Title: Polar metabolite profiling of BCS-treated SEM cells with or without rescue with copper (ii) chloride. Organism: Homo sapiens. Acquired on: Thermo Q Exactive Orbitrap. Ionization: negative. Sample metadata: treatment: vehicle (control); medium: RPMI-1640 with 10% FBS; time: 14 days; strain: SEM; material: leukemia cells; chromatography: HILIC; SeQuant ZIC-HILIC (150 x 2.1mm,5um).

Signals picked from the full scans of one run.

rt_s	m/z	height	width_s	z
276	241.975	1.9e6	14	-
277	303.957	1.2e6	7	-
277	140.991	1.7e6	7	-
277	307.128	1.5e6	6	-
280	350.953	1.2e6	12	-
286	78.906	1.7e6	7	-
287	275.013	1.6e6	7	-
289	303.957	1.3e6	10	-
289	169.999	1.8e6	6	-
289	108.003	1.8e6	10	-
292	126.986	1.7e6	6	-
293	273.965	8.5e5	57	-
295	351.011	1.7e6	12	-
295	306.843	1.4e6	9	-
299	275.013	1.8e6	8	-
300	303.957	1.3e6	15	-
301	258.873	1.5e6	8	-
302	241.975	1.7e6	6	-
305	367.008	1.8e6	19	-
305	229.974	1.6e6	7	-
305	351.011	1.6e6	6	-
306	260.094	1.6e6	8	-
309	236.969	1.2e6	4	-
311	259.949	1.5e6	6	-
317	258.874	1.8e6	8	-
317	306.842	1.5e6	7	-
321	201.996	1.8e6	6	-
322	259.095	1.7e6	11	-
325	273.965	1.5e6	17	-
327	173.026	1.8e6	6	-
331	395.757	1.7e6	6	-
333	141.985	1.8e6	7	-
333	257.922	1.3e6	7	-
334	303.957	1.3e6	19	-
334	275.013	1.1e6	4	-
338	350.953	1.5e6	10	-
340	306.842	1.6e6	16	-
343	395.757	1.5e6	4	-
344	259.949	1.1e6	7	-
347	138.943	1.8e6	10	-
